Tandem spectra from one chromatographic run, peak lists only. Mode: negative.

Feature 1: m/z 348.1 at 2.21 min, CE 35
strong (>30%): 207.0 304.0
medium (5-30%): 290.8
weak (<5%): 208.1 278.9 305.2

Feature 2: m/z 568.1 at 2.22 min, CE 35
strong (>30%): 347.8
medium (5-30%): 207.1 218.8 304.0 349.1 499.9 520.8 521.7
weak (<5%): 432.7 500.8 522.9

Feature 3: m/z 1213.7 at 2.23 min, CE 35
strong (>30%): 818.9 992.0 996.1 1120.2 1143.3 1166.9 1167.9 1186.1 1189.9 1193.3
medium (5-30%): 962.0 1144.3 1153.2 1156.9 1164.9

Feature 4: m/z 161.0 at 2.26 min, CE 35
strong (>30%): 124.8 161.0
medium (5-30%): 73.0 98.9 113.0 117.0 126.0 131.1 132.0 143.0
weak (<5%): 58.9 85.1 101.0 103.0 120.9

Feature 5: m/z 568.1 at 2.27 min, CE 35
strong (>30%): 347.8
medium (5-30%): 207.1 218.9 304.1 433.0 500.7
weak (<5%): 498.8 499.7 520.9

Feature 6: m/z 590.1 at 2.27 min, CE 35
strong (>30%): 207.0 304.0 448.9 522.2 522.9 531.9
medium (5-30%): 305.1 449.9 452.2 462.9 488.1 497.6 520.6 532.9 543.0 544.0 572.8
weak (<5%): 353.9 367.9 453.7 501.0 544.6

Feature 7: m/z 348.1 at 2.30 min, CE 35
strong (>30%): 206.9 304.1
medium (5-30%): 290.9
weak (<5%): 278.9 305.0

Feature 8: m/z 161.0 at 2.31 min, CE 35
strong (>30%): 125.0 160.8
medium (5-30%): 88.9 97.0 112.9 114.6 117.0 131.0
weak (<5%): 92.8 98.1 100.9 103.0 118.1 120.2 129.9 134.2 142.9

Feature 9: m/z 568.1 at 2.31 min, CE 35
strong (>30%): 347.8
medium (5-30%): 207.0 304.1 348.8 432.7 500.7 521.8
weak (<5%): 520.9 522.7

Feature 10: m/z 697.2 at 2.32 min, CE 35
strong (>30%): 347.9 538.1 593.1 599.4 600.4 601.5 620.0 638.9 640.7 651.4 652.7 653.6
medium (5-30%): 207.1 304.0 460.0 541.0 556.1 581.9 619.0 628.8 629.9 638.0

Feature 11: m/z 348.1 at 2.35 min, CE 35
strong (>30%): 207.0 290.9 304.1
weak (<5%): 278.9 305.2

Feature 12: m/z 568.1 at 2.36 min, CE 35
strong (>30%): 347.9
medium (5-30%): 207.1 304.0 348.9 498.6 500.7
weak (<5%): 218.9 323.0 521.8 522.6

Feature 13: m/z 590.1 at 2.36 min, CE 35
strong (>30%): 207.0 304.0 448.9 449.9 522.9 531.9
medium (5-30%): 241.2 295.3 305.0 348.9 366.9 452.8 462.7 496.8 520.3 526.9 533.0 542.4 543.5 544.2
weak (<5%): 366.1 454.8

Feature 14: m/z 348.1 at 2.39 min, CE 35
strong (>30%): 207.0 290.9 304.0
weak (<5%): 208.1 279.0 305.0

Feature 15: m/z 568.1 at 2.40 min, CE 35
strong (>30%): 347.8
medium (5-30%): 207.0 218.9 304.0 499.7
weak (<5%): 348.9 500.8 520.8

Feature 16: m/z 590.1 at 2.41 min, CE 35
strong (>30%): 207.1 304.1 448.8 522.9 531.9
medium (5-30%): 218.7 305.2 449.8 454.6 462.8 496.9 521.9 530.5 533.0 542.9 543.8 544.6
weak (<5%): 208.1 330.2 375.0 406.0 486.8

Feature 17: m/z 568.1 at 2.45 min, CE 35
strong (>30%): 347.9
medium (5-30%): 206.9 304.0 348.8 498.7 520.7 521.7
weak (<5%): 218.8 322.8 508.8 510.8 522.9

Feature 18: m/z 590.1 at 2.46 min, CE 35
strong (>30%): 207.1 304.0 449.0 522.3 522.9 532.0 542.6
medium (5-30%): 208.0 218.8 305.2 347.5 450.0 461.8 462.8 496.8 498.0 505.6 506.7 520.7 533.1 544.9 545.9

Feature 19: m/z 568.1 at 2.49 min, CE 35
strong (>30%): 347.8
medium (5-30%): 207.0 304.0 348.9 498.7 521.5
weak (<5%): 520.5 522.2 549.8

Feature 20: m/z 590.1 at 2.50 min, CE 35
strong (>30%): 207.0 304.0 448.9 522.7 532.0
medium (5-30%): 304.9 329.8 449.8 452.4 514.6 519.9 521.0 533.1 541.4 542.8 543.7 545.1 560.7
weak (<5%): 368.0 453.9 465.2 468.1

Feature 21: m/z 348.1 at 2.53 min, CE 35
strong (>30%): 207.0 291.0 304.0
medium (5-30%): 305.1
weak (<5%): 208.1 278.9

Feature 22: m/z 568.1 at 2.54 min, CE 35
strong (>30%): 347.9
medium (5-30%): 207.0 304.0 500.1 521.6
weak (<5%): 348.8 522.7

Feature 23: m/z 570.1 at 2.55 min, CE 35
strong (>30%): 347.9
medium (5-30%): 207.0 220.9 304.0 305.0 348.8 349.6 500.7 502.6
weak (<5%): 208.2 350.4 501.8 510.9 523.2

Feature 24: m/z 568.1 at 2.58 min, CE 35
strong (>30%): 347.8
medium (5-30%): 207.0 304.1 521.7
weak (<5%): 219.0 348.9 498.7 499.5 500.4 520.4 522.4

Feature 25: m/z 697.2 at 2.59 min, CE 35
strong (>30%): 347.9 538.1 593.1 599.3 619.1
medium (5-30%): 207.1 304.1 452.3 454.3 460.2 475.9 541.2 600.3 601.3 619.8 628.6 629.5 640.8 650.7 651.5 652.8 654.0

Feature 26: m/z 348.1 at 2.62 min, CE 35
strong (>30%): 207.0 304.0
medium (5-30%): 290.9
weak (<5%): 278.8 305.0

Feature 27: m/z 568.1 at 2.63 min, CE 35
strong (>30%): 347.8
medium (5-30%): 207.0 304.0 498.8
weak (<5%): 218.8 349.1 521.4 522.2

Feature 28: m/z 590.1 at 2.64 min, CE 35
strong (>30%): 206.9 304.0 448.8 522.9 532.0
medium (5-30%): 208.0 305.0 426.7 449.9 452.6 453.6 455.1 496.9 498.9 520.7 533.2 542.1 542.7 543.7 544.9 545.8
weak (<5%): 463.0

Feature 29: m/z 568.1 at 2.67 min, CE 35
strong (>30%): 347.8
medium (5-30%): 207.0 304.1 520.9
weak (<5%): 219.0 348.6 498.8 499.9 521.9

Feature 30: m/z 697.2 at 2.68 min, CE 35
strong (>30%): 347.9 537.8 593.0 594.2 599.4 600.5 619.1 640.7 653.1
medium (5-30%): 207.0 539.1 560.1 574.8 601.5 620.1 627.6 638.7 639.7 645.7 650.6 651.5 654.0
